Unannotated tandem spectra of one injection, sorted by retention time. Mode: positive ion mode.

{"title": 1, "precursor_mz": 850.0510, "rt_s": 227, "peaks": [[154.1586, 12], [240.1369, 18], [245.9265, 21], [299.9276, 22], [331.0685, 18], [337.2243, 25], [349.9777, 8], [365.1133, 17], [385.1765, 12], [431.9567, 22], [483.9709, 21], [492.1580, 14], [522.7953, 19], [543.3073, 21], [543.9563, 11], [547.1134, 14], [571.8271, 14], [583.9847, 14], [591.7346, 16], [594.1190, 9], [600.8619, 14], [637.2855, 17], [653.8263, 22], [655.9885, 17], [675.9901, 47], [681.7682, 24], [689.2565, 17], [690.7988, 14], [693.9751, 15], [775.8838, 14], [807.9896, 100], [808.3660, 14], [809.0024, 35], [809.9852, 22], [810.5234, 14], [847.3661, 12]]}

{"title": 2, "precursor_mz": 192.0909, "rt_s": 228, "peaks": [[78.9087, 33], [83.1109, 28], [93.0520, 30], [98.0988, 43], [99.0994, 51], [99.9985, 47], [101.9183, 36], [102.1214, 14], [111.9954, 25], [117.0624, 47], [121.9709, 47], [128.0455, 31], [134.0833, 23], [139.9869, 40], [140.9725, 37], [141.8155, 12], [141.9869, 17], [149.0395, 44], [151.0621, 58], [155.9891, 93], [156.9870, 44], [157.9726, 55], [158.0102, 52], [167.0063, 10], [171.9916, 28], [172.1674, 44], [174.8011, 36], [176.1087, 39], [176.1853, 10], [183.9791, 100], [185.9735, 36], [185.9969, 50], [186.9709, 12], [186.9927, 38], [188.9492, 5]]}

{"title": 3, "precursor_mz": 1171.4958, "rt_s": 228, "peaks": [[63.0947, 6], [69.0584, 5], [86.0819, 5], [87.0727, 5], [105.9602, 5], [143.8684, 7], [149.8522, 5], [154.0350, 5], [154.0721, 7], [154.1579, 100], [155.1629, 25], [156.1667, 4], [186.2233, 4], [254.1434, 4], [328.4012, 6], [341.2198, 5], [364.1782, 6], [405.1612, 19], [406.1397, 11], [406.1624, 5], [407.1497, 5], [408.1570, 8], [426.1848, 5], [797.9476, 3], [824.7736, 3], [826.6609, 4], [871.3345, 5], [874.0450, 3], [906.1262, 8], [921.5527, 4], [927.4410, 3], [938.2491, 4], [944.0008, 4], [948.6050, 4], [1017.2778, 4], [1028.4491, 4]]}

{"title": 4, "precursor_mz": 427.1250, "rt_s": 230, "peaks": [[98.0960, 7], [112.1107, 4], [149.0460, 7], [154.1582, 100], [155.1626, 11], [172.1709, 7], [199.9346, 8], [201.9316, 4], [227.9283, 12], [229.9288, 14], [255.9586, 39], [256.9619, 9], [257.9575, 33], [258.9608, 8], [427.1214, 10]]}

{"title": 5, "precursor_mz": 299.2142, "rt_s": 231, "peaks": [[109.0619, 23], [110.0347, 26], [115.0085, 31], [120.0486, 24], [139.9799, 29], [156.0822, 22], [161.9321, 19], [168.9952, 20], [169.0806, 20], [170.0863, 22], [170.1486, 26], [171.1079, 24], [172.1169, 21], [182.0981, 42], [183.1085, 23], [184.1129, 58], [185.1178, 62], [196.1111, 27], [197.1257, 18], [198.1322, 52], [199.1316, 23], [202.1050, 21], [206.0921, 22], [210.1290, 18], [212.1427, 56], [213.1521, 22], [224.1520, 18], [226.1589, 33], [227.1160, 21], [230.9309, 21], [255.1408, 22], [255.2074, 19], [255.8979, 23], [288.8618, 18], [297.2295, 18], [299.2118, 100]]}

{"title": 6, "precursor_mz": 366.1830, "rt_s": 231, "peaks": [[95.0944, 18], [105.0668, 23], [123.1122, 23], [129.0090, 18], [134.0626, 20], [138.1258, 20], [154.1685, 19], [171.0975, 20], [178.9276, 18], [180.0855, 24], [184.0784, 19], [201.1363, 18], [202.1142, 17], [204.0684, 23], [210.0828, 23], [221.1140, 19], [222.0739, 18], [222.1184, 23], [223.0746, 19], [223.1608, 19], [235.0961, 17], [236.1055, 22], [240.1152, 20], [249.1062, 49], [250.1077, 17], [251.1183, 100], [252.1041, 29], [252.1300, 31], [253.1182, 21], [263.0019, 23], [264.0875, 18], [265.1624, 21], [288.1485, 17], [293.1363, 18], [323.2388, 18], [350.1750, 20]]}

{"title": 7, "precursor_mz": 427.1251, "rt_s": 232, "peaks": [[99.9857, 10], [100.9681, 8], [108.9164, 9], [116.9332, 9], [118.1048, 13], [119.8567, 12], [145.0669, 9], [153.0411, 12], [154.1578, 100], [155.1652, 15], [156.1667, 14], [158.9673, 9], [159.1154, 8], [172.1682, 17], [179.8099, 9], [181.0503, 9], [194.0499, 8], [199.9375, 11], [200.1383, 8], [201.9374, 8], [223.0953, 8], [225.1662, 10], [227.9292, 20], [229.9261, 19], [230.2025, 9], [245.1592, 9], [255.9606, 69], [257.9598, 53], [263.0664, 9], [277.0940, 9], [282.0491, 9], [282.2095, 8], [283.1197, 10], [308.1294, 9], [362.6757, 12], [362.8425, 8]]}

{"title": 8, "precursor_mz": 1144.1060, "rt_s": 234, "peaks": [[78.0060, 16], [107.9237, 12], [208.2262, 19], [222.1509, 17], [223.0933, 100], [225.0945, 13], [240.0658, 19], [241.1185, 5], [292.3496, 8], [533.9716, 15], [598.7167, 15], [601.8278, 23], [610.8011, 8], [640.6912, 9], [695.8293, 10], [731.3474, 14], [733.7661, 7], [759.0555, 15], [779.2187, 20], [782.8620, 18], [794.7965, 12], [804.9229, 12], [848.6708, 14], [856.8076, 12], [875.6401, 12], [878.5814, 25], [930.0306, 5], [943.9939, 24], [966.5393, 10], [967.6163, 8], [1010.8509, 8], [1044.8408, 12], [1076.6090, 18], [1082.5142, 13], [1085.8302, 11], [1114.9987, 14]]}

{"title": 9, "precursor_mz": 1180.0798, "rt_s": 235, "peaks": [[78.9811, 8], [129.0496, 12], [152.0136, 10], [161.0139, 9], [161.1049, 9], [176.1958, 10], [189.7735, 8], [208.1084, 8], [222.1153, 8], [222.1450, 7], [234.1265, 8], [237.8474, 8], [248.1034, 10], [259.0588, 27], [259.0861, 9], [259.0923, 12], [260.0522, 10], [261.2487, 11], [265.1689, 100], [266.1751, 7], [279.1551, 8], [310.1940, 7], [426.8216, 8], [501.8168, 9], [544.9967, 8], [549.8723, 7], [571.2794, 7], [585.3268, 10], [665.2290, 8], [832.7834, 8], [841.6347, 8], [845.1953, 9], [845.7856, 10], [943.9745, 18], [945.0116, 8], [1147.4844, 7]]}

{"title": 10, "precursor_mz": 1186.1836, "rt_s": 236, "peaks": [[93.1211, 4], [106.8574, 4], [161.0999, 5], [163.8525, 4], [168.9098, 4], [175.0275, 3], [178.0793, 4], [183.9488, 5], [200.2509, 5], [208.1117, 14], [209.7655, 5], [219.1001, 3], [220.1236, 5], [246.8668, 4], [253.0562, 4], [253.1449, 5], [259.2998, 5], [261.9571, 6], [262.0892, 3], [263.1568, 4], [265.1235, 5], [265.1680, 100], [265.2855, 5], [266.1743, 33], [266.2167, 4], [267.1676, 5], [602.0526, 5], [626.1052, 4], [666.1588, 4], [730.0241, 4], [748.6347, 4], [799.6014, 5], [921.9878, 4], [974.1840, 4], [1044.6353, 4], [1162.8336, 4]]}

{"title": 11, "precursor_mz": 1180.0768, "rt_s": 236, "peaks": [[118.0658, 11], [132.9886, 11], [205.0818, 9], [213.0675, 12], [217.0867, 11], [228.8817, 10], [259.0577, 100], [260.0541, 19], [265.0813, 10], [265.1676, 42], [266.1810, 8], [314.1643, 9], [333.0632, 9], [381.1751, 14], [457.1407, 11], [481.2249, 9], [664.8187, 7], [678.0055, 9], [721.6913, 8], [750.0076, 8], [773.8668, 10], [777.5222, 9], [800.7499, 8], [823.1282, 9], [832.5253, 10], [867.0099, 7], [880.7540, 9], [889.8263, 9], [907.5587, 8], [926.5804, 8], [940.1461, 7], [943.9910, 26], [960.3000, 9], [968.7498, 8], [974.2648, 9], [1089.5917, 7]]}

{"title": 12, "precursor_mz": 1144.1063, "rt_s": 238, "peaks": [[85.0803, 14], [133.0047, 10], [154.0944, 10], [165.1161, 11], [168.8685, 14], [200.9247, 14], [220.1355, 10], [223.0942, 100], [224.0931, 63], [224.1252, 11], [225.1096, 19], [225.7999, 9], [227.1477, 10], [241.0692, 7], [347.2092, 9], [398.9135, 13], [514.1440, 11], [594.0026, 13], [625.8365, 10], [639.2667, 11], [659.8760, 7], [751.6385, 7], [771.7535, 8], [788.6983, 8], [811.6570, 10], [846.6142, 7], [881.7823, 8], [898.6053, 14], [915.2741, 8], [923.7113, 7], [943.5670, 7], [944.0034, 24], [944.9683, 7], [946.0079, 9], [949.3349, 8], [1092.6887, 10]]}

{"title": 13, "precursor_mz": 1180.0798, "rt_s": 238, "peaks": [[91.9074, 19], [193.0836, 15], [223.1014, 21], [240.1214, 14], [256.8858, 14], [259.0579, 100], [259.1365, 27], [260.0636, 23], [260.1307, 10], [261.7446, 5], [263.0858, 14], [265.1741, 31], [364.8585, 14], [413.0774, 21], [559.7786, 5], [567.3621, 18], [582.8885, 18], [662.1070, 12], [737.0590, 15], [853.3743, 20], [870.4361, 23], [932.5701, 14], [934.6621, 6], [943.9943, 39], [944.9737, 17], [945.0716, 17], [962.6703, 12], [966.5151, 12], [966.7131, 15], [1003.7325, 20], [1044.6807, 3], [1053.4801, 10], [1055.6841, 8], [1151.8854, 8], [1174.1687, 12]]}

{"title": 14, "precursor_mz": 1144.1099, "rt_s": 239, "peaks": [[72.9371, 20], [107.9671, 17], [121.9115, 12], [123.9395, 22], [167.0603, 21], [211.1284, 39], [221.1169, 16], [222.1421, 18], [223.0933, 100], [224.1030, 18], [224.8020, 17], [225.1154, 18], [225.1423, 12], [313.3358, 10], [348.8949, 18], [428.0275, 12], [515.9913, 14], [602.2822, 13], [612.6866, 10], [658.6799, 19], [663.9056, 8], [683.8378, 8], [715.4703, 12], [740.1148, 15], [796.7393, 13], [820.6747, 12], [821.2734, 15], [844.6750, 13], [863.7078, 13], [890.1528, 28], [892.5832, 23], [943.9870, 36], [945.9770, 12], [948.7092, 11], [957.7052, 10], [1005.3154, 9]]}

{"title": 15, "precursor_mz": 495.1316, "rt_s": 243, "peaks": [[88.8648, 25], [96.8668, 15], [134.0258, 15], [144.0833, 27], [146.0731, 23], [153.0240, 27], [196.1907, 19], [198.9098, 21], [202.1057, 15], [220.9217, 22], [254.2196, 20], [258.9603, 11], [259.0559, 100], [259.2230, 10], [260.0580, 44], [260.1050, 6], [261.0627, 18], [293.9957, 24], [297.1231, 16], [301.1506, 4], [327.1761, 21], [332.8998, 18], [352.9477, 18], [356.0280, 19], [449.1673, 21], [493.2315, 17]]}

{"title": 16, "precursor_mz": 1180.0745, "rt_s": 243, "peaks": [[112.0418, 5], [197.2404, 6], [203.0065, 8], [226.0093, 6], [248.9037, 7], [258.0580, 6], [259.0578, 100], [260.0552, 14], [261.0496, 5], [263.1698, 6], [265.1787, 6], [278.0657, 8], [281.9256, 8], [451.8922, 8], [462.6940, 5], [474.8024, 5], [612.5244, 5], [653.4753, 7], [671.4710, 7], [760.8392, 5], [828.6998, 9], [842.3748, 7], [873.1983, 7], [879.9867, 5], [885.5631, 8], [888.3372, 7], [899.6439, 5], [918.7519, 6], [930.7781, 6], [939.3351, 5], [940.9828, 6], [943.9965, 32], [944.9877, 7], [1001.5458, 6], [1003.5750, 5], [1158.1696, 5]]}

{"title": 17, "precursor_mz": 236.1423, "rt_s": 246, "peaks": [[50.9187, 8], [75.0066, 14], [80.0229, 5], [80.0905, 11], [90.9786, 13], [98.9959, 7], [103.0951, 17], [107.0838, 11], [112.8923, 16], [113.9373, 5], [124.1070, 5], [125.1099, 13], [130.9992, 4], [136.0547, 52], [138.0496, 18], [138.9668, 10], [142.1241, 100], [143.0578, 5], [143.0816, 16], [143.1249, 28], [144.0880, 7], [144.1358, 13], [154.9875, 17], [160.0708, 9], [162.0663, 15], [164.9319, 13], [170.8736, 12], [177.0237, 11], [178.9169, 14], [180.9218, 15], [206.9558, 15], [226.9976, 13], [236.1418, 19]]}

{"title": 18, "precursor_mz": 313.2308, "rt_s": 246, "peaks": [[89.0281, 18], [93.0654, 16], [97.9885, 16], [126.0578, 21], [127.9892, 15], [146.0538, 25], [155.8882, 20], [169.0935, 31], [170.0966, 20], [170.7956, 22], [172.9901, 19], [178.0500, 19], [180.2157, 18], [183.1015, 25], [184.1100, 100], [185.1156, 53], [186.0847, 14], [196.1062, 18], [197.1145, 17], [198.1306, 54], [199.1306, 21], [207.1076, 16], [210.1173, 46], [211.1023, 22], [212.1460, 44], [213.1517, 38], [227.1296, 23], [228.1145, 16], [240.1706, 26], [242.1296, 22], [242.9329, 16], [255.1946, 21], [256.9814, 19], [260.0584, 17], [268.2082, 17], [276.9316, 20]]}

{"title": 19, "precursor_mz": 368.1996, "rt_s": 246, "peaks": [[168.0882, 12], [182.8356, 17], [188.8315, 17], [199.0108, 15], [202.1047, 22], [202.9865, 9], [209.0397, 18], [219.0942, 12], [219.1472, 17], [221.0748, 16], [222.0738, 16], [222.8308, 22], [223.1190, 17], [225.0736, 13], [235.0809, 17], [236.0916, 22], [239.1138, 14], [240.0627, 26], [247.0137, 17], [248.9758, 10], [249.1108, 17], [251.1154, 100], [252.1123, 24], [253.1290, 11], [260.7054, 19], [276.1703, 7], [277.1005, 16], [278.9258, 12], [279.0753, 10], [279.1219, 9], [283.1900, 20], [299.1368, 17], [302.2048, 14], [306.7369, 20], [312.0582, 11], [353.2168, 11]]}

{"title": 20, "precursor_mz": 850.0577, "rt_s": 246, "peaks": [[156.9860, 19], [166.9471, 22], [212.9106, 15], [289.7791, 17], [302.8834, 25], [319.9301, 24], [328.9713, 23], [397.8566, 17], [405.1667, 19], [407.5017, 19], [410.3270, 15], [456.0816, 29], [486.9569, 20], [487.7346, 26], [517.9416, 23], [530.2574, 21], [535.9603, 19], [536.7808, 21], [543.9380, 18], [549.6858, 22], [551.7923, 15], [583.8496, 21], [587.9397, 17], [613.7067, 20], [649.7203, 16], [672.3734, 21], [687.7833, 22], [689.7003, 22], [694.0140, 25], [743.6437, 18], [746.7460, 24], [807.5225, 18], [808.0040, 100], [808.9957, 16], [809.0200, 47], [809.8204, 22]]}

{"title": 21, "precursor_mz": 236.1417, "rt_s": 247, "peaks": [[91.0546, 21], [104.9567, 36], [113.9778, 26], [114.0925, 32], [117.0667, 31], [128.9526, 29], [135.8453, 13], [136.0528, 34], [138.0393, 27], [142.1233, 100], [143.1270, 31], [143.9759, 7], [198.9323, 24], [229.0686, 18]]}

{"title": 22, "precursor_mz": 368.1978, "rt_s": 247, "peaks": [[95.0886, 18], [101.0122, 19], [110.1057, 17], [112.1101, 34], [123.1211, 19], [126.0535, 17], [131.0015, 14], [143.0889, 20], [179.0848, 16], [190.0864, 19], [194.8994, 15], [202.1014, 16], [205.0933, 14], [207.0963, 15], [208.0939, 31], [210.0656, 16], [210.0944, 16], [218.0174, 20], [220.1030, 15], [224.0805, 15], [225.1066, 15], [225.1454, 17], [226.1200, 19], [235.0878, 28], [236.0493, 21], [236.0972, 39], [237.1099, 24], [241.0630, 17], [251.1162, 100], [251.1426, 17], [279.1254, 18], [282.1562, 20], [294.9077, 20], [298.0725, 28], [350.1788, 16], [354.0891, 14]]}

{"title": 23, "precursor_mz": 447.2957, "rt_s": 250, "peaks": [[84.9097, 88], [97.1040, 86], [140.0505, 86], [172.0725, 84], [182.2226, 35], [216.1728, 69], [247.9312, 100], [250.8732, 71], [268.9679, 71], [287.1898, 59], [295.2015, 69], [313.1949, 51], [317.8794, 49], [338.1349, 47], [345.7754, 61], [411.1218, 63], [420.3376, 57], [441.4059, 22]]}

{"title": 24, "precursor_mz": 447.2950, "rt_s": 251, "peaks": [[123.1196, 32], [129.9626, 8], [162.0868, 18], [171.1107, 17], [202.1115, 21], [216.1232, 26], [234.0660, 17], [242.9581, 15], [245.0348, 7], [245.0784, 18], [272.8632, 27], [279.0258, 13], [279.9342, 32], [281.0909, 21], [288.6862, 24], [290.8545, 18], [313.2128, 12], [313.2657, 7], [319.2402, 20], [331.6847, 22], [335.7969, 28], [336.1180, 13], [342.2245, 20], [357.0279, 12], [423.3098, 28], [426.8963, 15], [434.3553, 12], [437.9049, 26], [441.6823, 8], [447.2939, 100]]}

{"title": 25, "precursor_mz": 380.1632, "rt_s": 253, "peaks": [[116.0204, 25], [154.1587, 21], [178.8851, 26], [183.0135, 28], [194.0640, 20], [196.0264, 27], [196.0654, 20], [196.8716, 30], [198.0603, 32], [202.1115, 27], [206.0865, 34], [212.0086, 23], [227.0519, 27], [234.0737, 23], [235.0866, 45], [237.9122, 18], [239.0741, 20], [239.1048, 21], [243.1380, 33], [245.2872, 20], [259.9125, 25], [263.1441, 29], [276.0450, 28], [290.0899, 31], [290.8986, 30], [290.9835, 21], [291.0803, 100], [292.0811, 40], [293.0827, 44], [309.0860, 35], [310.0892, 21], [313.1869, 21], [314.2104, 28], [331.1302, 30], [362.1569, 23], [370.0129, 26]]}

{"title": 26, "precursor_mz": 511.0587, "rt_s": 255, "peaks": [[116.1082, 26], [136.0726, 25], [140.0623, 16], [169.0469, 21], [181.0235, 20], [216.9481, 100], [217.9409, 5], [236.9612, 17], [258.1696, 17], [261.0494, 20], [296.1563, 25], [303.1466, 26], [321.1344, 11], [321.8660, 12], [327.8495, 17], [335.0274, 25], [342.2425, 15], [342.9093, 18], [351.0394, 15], [352.0048, 52], [353.0148, 29], [371.1888, 14], [395.0390, 12], [412.8911, 5], [450.7798, 4], [472.7918, 19], [484.1720, 9]]}

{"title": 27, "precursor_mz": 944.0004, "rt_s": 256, "peaks": [[196.8909, 26], [233.0710, 29], [264.9872, 30], [295.2595, 43], [387.4018, 42], [389.1549, 23], [395.4781, 34], [413.2065, 26], [424.9814, 34], [426.8915, 29], [431.1789, 34], [436.8095, 43], [437.8584, 22], [458.5245, 24], [470.8592, 30], [482.7889, 40], [497.7588, 22], [501.7855, 35], [503.7804, 48], [509.9146, 33], [540.7952, 30], [613.7657, 30], [617.9442, 27], [620.0190, 29], [642.8085, 32], [648.2902, 20], [657.9648, 29], [659.7782, 20], [680.2094, 41], [690.5522, 21], [707.6496, 22], [780.6691, 29], [836.6014, 21], [846.6075, 23], [872.6622, 30], [943.9900, 100]]}

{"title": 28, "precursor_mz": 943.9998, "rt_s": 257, "peaks": [[115.0128, 52], [231.0580, 66], [295.1059, 55], [339.9013, 53], [350.8830, 52], [384.9343, 95], [422.9492, 53], [440.2568, 59], [457.1962, 48], [460.9104, 61], [464.7898, 62], [475.0191, 52], [478.7831, 64], [491.8357, 41], [494.8285, 55], [495.1739, 69], [507.9933, 55], [514.0808, 48], [516.7739, 58], [536.4906, 73], [594.9003, 58], [596.7950, 42], [598.7171, 53], [616.8173, 66], [622.0779, 52], [657.3272, 72], [669.6876, 42], [675.1118, 50], [688.7444, 55], [720.3821, 62], [725.0907, 58], [787.6924, 56], [806.3639, 44], [905.9468, 66], [943.9922, 92], [944.0099, 100]]}

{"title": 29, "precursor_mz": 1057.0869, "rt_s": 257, "peaks": [[132.8968, 18], [136.0658, 21], [283.1533, 21], [385.9189, 17], [442.2678, 25], [452.8318, 15], [517.3486, 16], [553.1353, 19], [562.9711, 21], [585.0143, 12], [589.7415, 22], [624.8361, 20], [626.7928, 23], [650.2078, 17], [662.0711, 15], [693.7732, 18], [743.8016, 21], [748.7766, 22], [763.6470, 20], [764.4172, 18], [770.7419, 22], [814.7445, 23], [830.3735, 23], [831.1135, 14], [832.0261, 11], [835.0016, 18], [850.7250, 28], [866.0025, 17], [868.4173, 14], [895.5889, 15], [919.1016, 16], [943.7504, 25], [943.9860, 100], [944.9965, 16], [947.0244, 23], [971.3847, 18]]}

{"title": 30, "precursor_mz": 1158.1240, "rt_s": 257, "peaks": [[107.9651, 8], [168.9616, 10], [198.7891, 14], [205.9921, 13], [233.1168, 12], [237.1103, 100], [238.1086, 12], [239.0929, 13], [239.1663, 20], [241.1193, 16], [242.0652, 10], [242.1365, 13], [318.9236, 10], [362.8350, 7], [370.8516, 11], [408.8248, 8], [524.8132, 4], [533.3650, 8], [683.6923, 13], [686.6880, 5], [703.2468, 5], [703.6321, 12], [749.7572, 13], [768.7154, 13], [769.5047, 8], [784.6845, 9], [794.8250, 12], [797.7006, 8], [861.8782, 6], [912.7649, 11], [920.5684, 9], [944.0011, 15], [944.9675, 12], [945.0081, 11], [953.3374, 5], [955.7171, 9]]}

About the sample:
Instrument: maXis
Extract: methanol
Run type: standard
Dose: 10 µM
Dataset: NIH Pharmacologically Active Library
